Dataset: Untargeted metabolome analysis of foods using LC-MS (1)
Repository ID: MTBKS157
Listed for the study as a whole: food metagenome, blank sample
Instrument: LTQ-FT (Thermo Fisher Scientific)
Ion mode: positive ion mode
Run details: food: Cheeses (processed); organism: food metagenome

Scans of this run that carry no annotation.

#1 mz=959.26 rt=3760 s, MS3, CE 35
362.476: 19; 420.904: 18; 486.931: 24; 517.389: 16; 545.031: 19; 570.346: 100; 634.427: 32; 687.257: 15; 733.605: 22; 786.555: 19; 789.355: 48; 923.581: 23; 931.647: 57; 941.662: 42

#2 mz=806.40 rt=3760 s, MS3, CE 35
326.176: 26; 374.538: 12; 382.039: 15; 471.337: 20; 473.297: 21; 491.314: 93; 496.178: 12; 524.227: 27; 542.372: 13; 570.418: 13; 613.491: 13; 623.623: 10; 638.418: 42; 641.415: 100

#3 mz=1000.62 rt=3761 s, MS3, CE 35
610.416: 3; 611.473: 7; 629.497: 8; 657.232: 2; 682.579: 3; 781.698: 3; 854.980: 6; 855.745: 9; 882.570: 2; 883.587: 13; 884.610: 3; 900.653: 15; 901.524: 100; 902.580: 16

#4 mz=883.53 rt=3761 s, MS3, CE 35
628.373: 3; 629.512: 11; 657.310: 5; 709.642: 3; 710.486: 14; 725.989: 5; 726.654: 7; 753.653: 6; 754.456: 24; 755.582: 2; 772.617: 5; 839.787: 3; 855.543: 100; 856.488: 3

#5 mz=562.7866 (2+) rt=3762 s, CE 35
166.064: 5; 319.059: 12; 390.159: 26; 453.234: 6; 480.200: 27; 491.340: 4; 570.333: 6; 634.201: 6; 735.404: 43; 806.516: 42; 860.251: 11; 905.433: 5; 958.745: 5; 959.388: 100

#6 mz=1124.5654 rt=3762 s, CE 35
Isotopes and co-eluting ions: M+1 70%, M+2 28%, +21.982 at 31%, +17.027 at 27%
475.098: 13; 557.441: 16; 627.349: 11; 735.777: 40; 806.603: 46; 867.650: 8; 905.533: 15; 926.255: 29; 1034.618: 14; 1068.357: 98; 1080.572: 45; 1093.971: 100; 1095.494: 22; 1107.637: 19

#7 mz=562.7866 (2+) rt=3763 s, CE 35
165.950: 6; 319.130: 12; 390.178: 30; 453.171: 6; 480.329: 28; 634.250: 6; 641.480: 7; 735.404: 35; 736.409: 11; 806.415: 48; 807.523: 13; 860.169: 12; 959.280: 100; 960.421: 28

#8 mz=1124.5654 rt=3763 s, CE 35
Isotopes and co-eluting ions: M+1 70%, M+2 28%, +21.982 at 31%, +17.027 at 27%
570.600: 30; 579.492: 24; 735.450: 100; 806.701: 30; 808.874: 28; 827.635: 48; 881.848: 66; 948.564: 38; 959.534: 35; 976.662: 26; 985.799: 84; 1016.727: 41; 1096.011: 73; 1098.047: 46

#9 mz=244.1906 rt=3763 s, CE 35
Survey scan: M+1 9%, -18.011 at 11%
226.086: 100; 227.060: 1

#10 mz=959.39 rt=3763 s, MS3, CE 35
326.209: 29; 374.157: 9; 387.469: 14; 390.111: 33; 471.441: 24; 570.264: 100; 634.222: 41; 641.638: 41; 697.346: 30; 740.603: 11; 791.551: 16; 842.783: 28; 860.406: 32; 941.251: 10

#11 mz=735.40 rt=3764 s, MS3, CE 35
226.968: 6; 326.101: 33; 344.568: 1; 425.475: 3; 471.368: 10; 473.388: 2; 491.359: 100; 542.524: 7; 552.448: 4; 570.271: 69; 570.874: 2; 600.550: 2; 638.487: 7; 717.563: 4

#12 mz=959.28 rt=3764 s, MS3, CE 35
326.243: 72; 354.515: 27; 389.751: 22; 425.307: 15; 471.205: 48; 570.326: 100; 600.306: 21; 633.719: 22; 634.407: 19; 641.348: 20; 715.092: 53; 860.401: 32; 931.690: 53; 941.664: 74

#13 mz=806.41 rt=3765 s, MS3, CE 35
326.038: 10; 425.481: 5; 455.130: 4; 471.127: 9; 473.159: 22; 491.303: 63; 524.330: 8; 542.392: 5; 544.364: 6; 613.359: 27; 623.545: 11; 638.448: 42; 641.282: 100; 735.522: 8

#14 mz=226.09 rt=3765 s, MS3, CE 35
180.103: 2; 198.266: 2; 208.153: 100

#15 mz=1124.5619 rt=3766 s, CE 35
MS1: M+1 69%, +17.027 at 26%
696.389: 21; 732.790: 27; 735.495: 100; 743.609: 23; 753.665: 33; 806.806: 39; 860.887: 50; 873.702: 49; 880.797: 32; 992.008: 30; 1005.622: 85; 1016.203: 36; 1102.566: 97; 1106.469: 39

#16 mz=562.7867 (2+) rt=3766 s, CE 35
166.101: 8; 319.110: 13; 390.117: 30; 391.065: 6; 480.300: 42; 491.428: 6; 570.331: 6; 735.411: 50; 736.346: 14; 806.386: 43; 807.389: 13; 860.230: 11; 959.240: 100; 960.387: 29

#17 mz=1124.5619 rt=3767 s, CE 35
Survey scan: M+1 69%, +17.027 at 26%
583.104: 27; 634.251: 24; 735.486: 100; 752.404: 25; 775.341: 44; 798.903: 70; 825.571: 29; 828.602: 39; 906.665: 23; 914.491: 65; 941.029: 34; 959.160: 77; 1051.043: 68; 1094.917: 95

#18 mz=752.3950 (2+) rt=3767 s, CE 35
364.825: 12; 672.507: 10; 693.821: 10; 698.259: 100; 702.971: 18; 734.413: 12; 806.384: 73; 833.972: 26; 860.103: 25; 898.365: 11; 905.294: 12; 969.322: 11; 990.197: 14; 1239.125: 14

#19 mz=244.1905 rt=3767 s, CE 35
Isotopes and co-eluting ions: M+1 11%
226.108: 100; 227.156: 1

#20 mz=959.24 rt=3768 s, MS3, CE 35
390.252: 68; 471.483: 33; 487.139: 18; 542.479: 26; 570.451: 94; 632.295: 28; 641.430: 60; 644.454: 44; 715.342: 38; 758.558: 33; 789.442: 30; 842.005: 40; 862.689: 18; 931.438: 100

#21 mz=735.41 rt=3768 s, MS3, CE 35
227.122: 5; 326.318: 34; 425.284: 12; 428.129: 3; 453.186: 14; 471.321: 7; 473.580: 6; 491.332: 97; 513.197: 2; 542.412: 20; 552.852: 8; 570.338: 100; 638.658: 7; 717.738: 3

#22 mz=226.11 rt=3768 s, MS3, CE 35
180.149: 3; 198.179: 2; 208.083: 100

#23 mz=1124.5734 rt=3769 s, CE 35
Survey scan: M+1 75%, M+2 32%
432.394: 22; 613.298: 55; 641.218: 28; 735.299: 58; 782.868: 62; 863.656: 66; 908.624: 41; 910.290: 93; 912.581: 27; 963.442: 94; 1028.243: 36; 1041.414: 30; 1043.371: 93; 1104.162: 100

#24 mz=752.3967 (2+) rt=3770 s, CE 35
247.212: 5; 460.675: 8; 698.370: 100; 712.948: 21; 726.309: 42; 734.008: 7; 739.413: 7; 755.722: 9; 769.438: 10; 806.342: 53; 887.138: 8; 905.227: 7; 914.959: 12; 1157.600: 29

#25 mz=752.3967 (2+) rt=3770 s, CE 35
599.307: 10; 641.418: 6; 669.561: 9; 670.303: 5; 698.297: 95; 699.254: 8; 730.402: 6; 735.569: 14; 769.042: 10; 806.456: 100; 807.495: 9; 905.294: 4; 908.831: 5; 1013.252: 14

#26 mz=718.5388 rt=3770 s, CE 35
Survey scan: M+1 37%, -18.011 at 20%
404.897: 2; 492.158: 2; 546.616: 1; 576.030: 2; 577.552: 100; 635.146: 2; 668.678: 1; 686.337: 1; 699.857: 1

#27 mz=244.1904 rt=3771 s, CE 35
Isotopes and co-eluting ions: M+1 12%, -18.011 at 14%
226.134: 100; 227.039: 2

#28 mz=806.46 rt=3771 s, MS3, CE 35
326.089: 11; 374.520: 12; 467.292: 6; 471.316: 9; 491.319: 54; 544.331: 11; 613.291: 6; 623.463: 29; 638.794: 18; 641.373: 100; 646.395: 6; 648.333: 6; 717.262: 6; 788.621: 29

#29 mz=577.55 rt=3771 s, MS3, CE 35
177.048: 39; 239.091: 37; 247.480: 77; 265.371: 100; 321.518: 35; 503.651: 45

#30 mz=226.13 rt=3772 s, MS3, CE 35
180.194: 3; 198.145: 1; 208.056: 100

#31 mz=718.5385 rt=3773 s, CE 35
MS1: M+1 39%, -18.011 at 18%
423.954: 1; 577.559: 100; 619.686: 1; 631.089: 1; 646.314: 1; 672.133: 2; 700.289: 1

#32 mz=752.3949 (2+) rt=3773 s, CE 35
599.451: 27; 608.280: 14; 698.312: 100; 700.837: 20; 706.294: 24; 717.769: 45; 733.433: 22; 738.145: 72; 741.567: 24; 769.771: 17; 806.575: 55; 874.536: 16; 1069.196: 29; 1458.322: 20

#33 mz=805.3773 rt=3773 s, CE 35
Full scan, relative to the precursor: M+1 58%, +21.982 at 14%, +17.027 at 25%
245.045: 12; 413.991: 4; 489.320: 100; 533.242: 5; 561.115: 23; 595.393: 2; 606.843: 2; 651.638: 4; 676.644: 5; 689.284: 2; 731.049: 4; 786.622: 7; 787.482: 3; 794.522: 2

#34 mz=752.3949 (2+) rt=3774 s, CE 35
697.645: 13; 698.340: 78; 699.507: 5; 713.307: 9; 714.008: 7; 736.778: 4; 806.380: 100; 807.407: 11; 862.230: 6; 873.519: 8; 905.506: 4; 1018.010: 5; 1052.719: 8; 1338.212: 4

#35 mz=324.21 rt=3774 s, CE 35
212.145: 4; 268.138: 100; 306.269: 1

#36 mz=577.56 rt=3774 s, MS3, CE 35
223.144: 28; 239.053: 24; 264.399: 51; 265.279: 100; 267.125: 18; 340.437: 33; 373.276: 48; 448.073: 45; 503.788: 42

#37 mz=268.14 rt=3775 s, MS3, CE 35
184.073: 1; 212.032: 100; 252.123: 7

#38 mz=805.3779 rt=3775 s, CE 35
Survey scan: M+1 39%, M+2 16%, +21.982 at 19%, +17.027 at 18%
245.144: 23; 414.094: 9; 489.273: 100; 561.163: 27; 583.384: 4; 619.493: 3; 680.810: 6; 714.877: 5; 722.529: 7; 723.399: 3; 762.107: 5; 777.875: 5; 781.872: 6; 787.430: 5

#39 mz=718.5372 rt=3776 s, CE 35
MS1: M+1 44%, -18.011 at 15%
468.867: 1; 477.138: 1; 577.471: 100; 619.037: 2; 635.621: 3; 643.310: 1; 659.945: 3; 681.875: 1; 686.714: 2; 698.824: 2; 702.681: 3

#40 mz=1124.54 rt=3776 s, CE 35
791.148: 29; 918.651: 46; 937.988: 65; 943.006: 92; 1023.701: 36; 1036.640: 100; 1050.001: 88; 1060.251: 22; 1075.082: 65; 1079.738: 31; 1092.284: 50; 1105.560: 31; 1106.888: 21; 1107.753: 31

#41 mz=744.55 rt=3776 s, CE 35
332.278: 2; 397.163: 1; 424.314: 1; 495.677: 1; 501.979: 1; 541.841: 2; 559.298: 3; 603.549: 100; 604.201: 4; 612.827: 1; 651.954: 1; 672.747: 1; 685.720: 4; 697.410: 6

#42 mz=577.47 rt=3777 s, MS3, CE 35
221.323: 26; 237.568: 11; 239.194: 31; 247.586: 11; 265.360: 100; 313.195: 13; 321.473: 32; 378.763: 19

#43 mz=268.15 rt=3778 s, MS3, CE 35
212.124: 100; 252.162: 7

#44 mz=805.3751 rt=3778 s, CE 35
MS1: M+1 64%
245.156: 12; 392.255: 4; 414.052: 6; 489.281: 100; 543.432: 3; 561.234: 5; 620.772: 2; 658.302: 4; 671.585: 3; 704.498: 3; 752.249: 3; 761.932: 7; 767.505: 2; 787.479: 3

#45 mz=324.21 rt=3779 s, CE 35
211.754: 2; 268.156: 100

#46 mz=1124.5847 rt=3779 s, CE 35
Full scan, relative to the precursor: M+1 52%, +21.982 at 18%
646.653: 22; 656.368: 28; 814.433: 34; 827.538: 18; 867.715: 16; 868.762: 18; 890.557: 15; 942.116: 27; 986.434: 32; 1010.377: 100; 1032.918: 11; 1034.869: 14; 1057.655: 14; 1102.585: 40

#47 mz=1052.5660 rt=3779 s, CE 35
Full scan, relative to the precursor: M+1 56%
471.317: 5; 491.212: 14; 562.367: 8; 570.414: 10; 735.469: 100; 770.780: 3; 788.424: 8; 806.431: 20; 887.549: 46; 943.458: 4; 1022.941: 7; 1034.558: 4; 1035.634: 6; 1037.088: 7

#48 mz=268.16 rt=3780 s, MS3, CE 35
212.105: 100; 252.055: 4

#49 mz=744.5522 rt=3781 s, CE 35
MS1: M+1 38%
581.988: 4; 603.619: 100; 617.931: 3; 690.845: 5; 697.717: 2; 726.273: 6

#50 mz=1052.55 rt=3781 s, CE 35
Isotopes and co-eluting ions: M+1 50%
326.341: 6; 471.440: 4; 491.252: 18; 542.235: 6; 562.526: 5; 570.256: 14; 735.487: 100; 770.542: 4; 788.198: 9; 806.368: 28; 859.559: 5; 869.426: 5; 887.517: 58; 1032.080: 6

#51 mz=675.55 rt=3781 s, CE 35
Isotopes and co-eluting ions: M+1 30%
394.243: 37; 425.974: 60; 462.380: 35; 511.543: 33; 554.371: 28; 557.490: 88; 571.118: 32; 604.358: 100; 612.178: 34; 635.027: 58; 639.332: 59; 650.979: 68; 659.469: 42; 666.614: 67

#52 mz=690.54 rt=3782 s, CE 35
320.787: 4; 365.729: 5; 435.136: 4; 534.123: 5; 549.608: 100; 556.396: 6; 558.102: 25; 575.265: 7; 625.034: 6; 640.974: 12; 644.533: 7; 667.478: 60; 672.105: 7; 679.093: 34

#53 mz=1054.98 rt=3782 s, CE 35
736.527: 63; 737.516: 100; 887.849: 21; 888.688: 27; 889.545: 39; 898.732: 46; 930.439: 19; 939.545: 34; 945.563: 19; 951.763: 21; 956.634: 51; 995.622: 85; 996.364: 80; 1013.680: 20

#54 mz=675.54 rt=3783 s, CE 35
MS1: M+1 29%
242.306: 19; 365.679: 26; 459.431: 18; 469.850: 14; 499.201: 14; 521.559: 15; 544.048: 21; 607.786: 31; 609.522: 36; 639.335: 32; 642.504: 27; 643.930: 76; 657.430: 100; 667.001: 93

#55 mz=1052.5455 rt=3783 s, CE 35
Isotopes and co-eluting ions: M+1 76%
471.363: 7; 491.282: 24; 541.952: 5; 562.399: 16; 570.408: 7; 735.517: 100; 788.399: 8; 806.486: 37; 855.522: 7; 859.240: 8; 887.504: 55; 899.581: 5; 1000.673: 6; 1034.522: 9

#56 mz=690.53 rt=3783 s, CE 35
379.340: 17; 489.945: 25; 505.475: 24; 549.483: 100; 560.745: 19; 591.179: 14; 603.194: 62; 614.299: 56; 619.300: 8; 622.233: 27; 641.971: 27; 654.185: 38; 672.416: 26; 681.832: 86

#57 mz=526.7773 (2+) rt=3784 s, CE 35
313.191: 13; 430.350: 24; 444.291: 16; 469.478: 17; 491.293: 44; 508.330: 22; 509.424: 21; 562.360: 60; 624.345: 12; 735.461: 27; 740.559: 18; 788.292: 18; 809.550: 20; 887.577: 100

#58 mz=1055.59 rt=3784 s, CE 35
515.279: 27; 736.673: 50; 813.767: 40; 860.996: 29; 890.632: 63; 925.506: 30; 940.155: 55; 957.621: 53; 963.352: 98; 987.307: 29; 996.394: 28; 998.673: 29; 1038.447: 72; 1039.103: 100

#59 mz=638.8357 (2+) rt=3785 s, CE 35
326.048: 15; 471.247: 51; 473.257: 16; 491.046: 17; 526.823: 10; 539.348: 29; 542.341: 15; 556.176: 13; 604.571: 14; 735.541: 30; 786.272: 14; 806.336: 100; 1012.554: 10; 1111.416: 49

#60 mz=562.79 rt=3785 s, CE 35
165.933: 14; 219.881: 20; 319.054: 43; 357.305: 13; 390.228: 69; 415.302: 32; 472.890: 13; 480.160: 100; 485.087: 21; 499.531: 14; 513.207: 32; 527.059: 17; 530.995: 20; 544.393: 21

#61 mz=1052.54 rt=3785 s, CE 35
425.292: 3; 471.339: 3; 491.323: 10; 562.205: 10; 570.380: 14; 641.483: 3; 735.405: 100; 788.526: 12; 806.435: 20; 887.573: 35; 974.890: 3; 1020.512: 5; 1034.588: 10; 1035.675: 3

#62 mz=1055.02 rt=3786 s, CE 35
627.367: 11; 735.882: 16; 737.209: 100; 790.420: 15; 808.425: 27; 874.338: 15; 888.388: 12; 889.601: 40; 939.262: 20; 956.865: 15; 957.603: 16; 988.353: 21; 996.046: 46; 1037.007: 15

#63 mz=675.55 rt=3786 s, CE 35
338.956: 15; 383.739: 28; 430.948: 16; 450.247: 21; 513.077: 15; 565.318: 22; 577.708: 22; 595.505: 15; 599.424: 38; 621.506: 34; 634.688: 35; 657.032: 100; 657.769: 76; 666.214: 14

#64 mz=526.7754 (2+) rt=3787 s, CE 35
318.030: 21; 444.205: 17; 469.330: 16; 491.426: 54; 508.213: 36; 509.299: 21; 562.269: 66; 582.497: 20; 590.347: 12; 695.450: 14; 735.504: 32; 740.441: 23; 788.241: 16; 887.567: 100

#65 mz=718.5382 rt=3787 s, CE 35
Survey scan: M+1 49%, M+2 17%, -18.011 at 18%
326.070: 2; 474.340: 2; 541.883: 4; 553.096: 2; 555.597: 2; 577.578: 49; 578.634: 100; 631.809: 2; 657.084: 3; 670.231: 2; 671.238: 6; 677.582: 2; 701.216: 2; 708.781: 2

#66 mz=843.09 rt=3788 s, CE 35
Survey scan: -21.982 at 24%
415.169: 81; 527.400: 12; 572.244: 13; 577.999: 13; 646.566: 18; 714.638: 82; 738.081: 14; 744.518: 23; 761.860: 50; 779.996: 13; 795.304: 59; 816.590: 17; 824.148: 63; 825.494: 100

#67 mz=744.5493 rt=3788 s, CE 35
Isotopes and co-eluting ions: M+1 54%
466.211: 2; 471.301: 12; 590.479: 3; 591.493: 6; 603.481: 14; 604.524: 100; 622.488: 4; 631.383: 4; 652.134: 13; 701.083: 5; 708.972: 6; 726.123: 2; 726.954: 2; 728.770: 3

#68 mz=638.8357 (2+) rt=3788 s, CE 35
245.339: 15; 471.172: 82; 491.299: 20; 522.405: 17; 539.271: 20; 542.254: 38; 556.423: 24; 605.835: 20; 606.816: 15; 630.046: 18; 735.362: 50; 751.623: 36; 806.553: 100; 1111.389: 46

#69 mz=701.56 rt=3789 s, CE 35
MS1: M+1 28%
267.305: 37; 337.251: 17; 338.193: 19; 364.307: 100; 365.379: 38; 571.372: 13; 586.848: 11; 601.571: 20; 612.784: 12; 655.346: 18; 657.304: 15; 678.396: 11; 682.636: 35; 683.743: 45

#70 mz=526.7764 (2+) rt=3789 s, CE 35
435.685: 23; 444.304: 39; 469.395: 19; 491.341: 51; 504.258: 13; 508.334: 22; 517.791: 21; 562.346: 63; 582.498: 13; 735.560: 26; 740.628: 27; 788.404: 24; 809.616: 29; 887.425: 100

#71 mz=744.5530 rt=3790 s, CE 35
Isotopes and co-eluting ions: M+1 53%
250.904: 4; 482.973: 5; 514.341: 5; 527.907: 6; 604.199: 95; 604.842: 100; 613.132: 6; 635.330: 5; 662.467: 5; 676.232: 4; 690.087: 8; 692.764: 3; 727.055: 4; 728.697: 4

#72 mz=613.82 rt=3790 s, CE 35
297.060: 82; 345.104: 42; 361.283: 100; 481.821: 65; 482.977: 73; 491.402: 50; 525.601: 38; 542.300: 34; 577.462: 99; 596.338: 31

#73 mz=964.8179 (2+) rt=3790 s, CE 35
655.141: 36; 937.796: 47; 945.843: 33; 1023.931: 39; 1026.483: 74; 1038.083: 33; 1041.415: 38; 1045.311: 100; 1063.302: 42; 1067.498: 75; 1112.004: 61; 1128.657: 46; 1148.490: 83; 1218.429: 41

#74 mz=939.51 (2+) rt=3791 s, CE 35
742.347: 25; 839.977: 25; 880.509: 23; 889.652: 100; 908.559: 46; 921.450: 16; 1039.614: 16; 1152.633: 27; 1195.699: 21; 1294.955: 27; 1295.794: 19; 1381.861: 29; 1482.648: 36; 1878.396: 22

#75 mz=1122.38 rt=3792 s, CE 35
376.201: 19; 519.275: 18; 529.273: 57; 723.897: 15; 758.391: 26; 762.465: 19; 765.097: 25; 862.457: 68; 990.146: 99; 1004.109: 35; 1008.286: 75; 1078.672: 99; 1092.362: 100; 1103.925: 32

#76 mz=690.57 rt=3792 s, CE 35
263.150: 6; 359.271: 5; 470.691: 5; 512.851: 5; 549.528: 100; 594.214: 18; 599.856: 6; 607.739: 8; 641.734: 7; 646.561: 9; 655.504: 12; 664.722: 34; 672.227: 9; 678.126: 40

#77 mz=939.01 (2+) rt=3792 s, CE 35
298.092: 37; 682.385: 38; 839.964: 35; 880.605: 35; 889.396: 100; 908.754: 36; 921.494: 50; 966.466: 81; 1152.619: 81; 1294.902: 36; 1381.844: 42; 1400.349: 35; 1482.789: 99; 1871.203: 100

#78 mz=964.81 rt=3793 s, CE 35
489.320: 9; 491.548: 5; 636.495: 7; 809.820: 16; 851.664: 10; 901.800: 15; 903.584: 10; 920.906: 8; 922.981: 19; 925.899: 11; 934.810: 11; 942.733: 16; 943.676: 100; 944.757: 32

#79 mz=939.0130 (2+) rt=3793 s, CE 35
707.304: 17; 733.057: 18; 742.286: 26; 839.933: 14; 870.222: 16; 875.390: 16; 889.589: 31; 908.396: 47; 962.177: 36; 969.278: 20; 1138.583: 16; 1152.800: 32; 1353.172: 16; 1860.411: 100

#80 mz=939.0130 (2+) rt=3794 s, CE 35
583.466: 42; 742.142: 90; 880.729: 77; 889.419: 90; 890.103: 43; 908.557: 100; 909.465: 42; 921.718: 39; 969.657: 53; 1039.607: 50; 1152.584: 94; 1294.810: 79; 1381.651: 54; 1482.835: 73

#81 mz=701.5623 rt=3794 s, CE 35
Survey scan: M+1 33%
226.231: 19; 266.323: 48; 337.255: 33; 364.366: 100; 365.327: 42; 468.120: 28; 551.977: 18; 570.315: 27; 592.094: 17; 647.900: 14; 652.759: 14; 659.271: 21; 672.595: 17; 683.761: 71

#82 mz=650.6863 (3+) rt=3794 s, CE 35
246.980: 3; 568.919: 22; 605.184: 3; 632.568: 2; 641.919: 4; 768.840: 3; 817.236: 65; 818.127: 6; 852.772: 100; 853.692: 12; 902.617: 2; 1905.902: 2; 1930.446: 4; 1946.042: 4

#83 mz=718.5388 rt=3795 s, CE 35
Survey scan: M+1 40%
324.916: 6; 357.234: 2; 459.406: 4; 577.618: 100; 578.602: 85; 646.304: 2; 657.443: 3; 659.322: 2; 681.070: 11; 686.579: 4; 695.997: 4; 701.678: 3; 702.720: 2; 710.958: 4

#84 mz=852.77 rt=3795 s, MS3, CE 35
639.600: 28; 685.855: 30; 686.955: 78; 694.894: 87; 695.657: 98; 737.530: 34; 768.853: 22; 779.032: 23; 787.168: 100; 788.246: 27; 809.567: 25; 816.787: 32; 834.607: 30; 844.176: 43

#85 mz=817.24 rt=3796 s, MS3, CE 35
341.310: 4; 376.238: 11; 458.556: 7; 570.299: 6; 629.401: 13; 677.626: 13; 686.725: 53; 689.300: 7; 695.208: 100; 717.507: 9; 744.050: 17; 752.203: 18; 760.470: 11; 808.496: 32

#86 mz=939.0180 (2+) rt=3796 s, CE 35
741.904: 24; 880.660: 39; 889.612: 27; 908.521: 42; 969.447: 21; 1152.583: 36; 1253.650: 19; 1294.802: 35; 1482.575: 30; 1581.944: 23; 1800.138: 28; 1826.856: 36; 1832.422: 100; 1852.845: 100

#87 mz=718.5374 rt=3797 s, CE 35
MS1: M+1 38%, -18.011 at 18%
530.004: 2; 570.865: 1; 576.881: 6; 577.585: 100; 587.042: 1; 626.829: 3; 661.708: 1; 668.590: 2; 671.953: 1

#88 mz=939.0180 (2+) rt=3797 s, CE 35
583.453: 23; 682.501: 28; 742.040: 20; 839.908: 20; 880.781: 22; 889.410: 100; 890.084: 41; 908.514: 45; 921.571: 36; 969.679: 17; 1152.579: 32; 1294.679: 44; 1381.607: 23; 1482.619: 55

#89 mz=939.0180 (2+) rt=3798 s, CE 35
583.344: 24; 742.403: 22; 839.811: 19; 840.779: 21; 881.140: 27; 889.562: 33; 890.309: 100; 908.449: 28; 909.577: 20; 921.854: 18; 1295.076: 24; 1295.777: 19; 1483.623: 36; 1875.071: 18

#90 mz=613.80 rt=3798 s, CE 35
294.898: 42; 316.792: 58; 320.967: 62; 421.334: 38; 485.487: 39; 491.371: 55; 565.489: 100; 595.288: 37; 596.293: 91

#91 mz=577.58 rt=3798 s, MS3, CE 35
184.078: 100; 193.284: 14; 225.349: 35; 239.275: 31; 265.411: 55; 369.646: 26; 412.665: 16; 503.550: 43; 541.661: 29
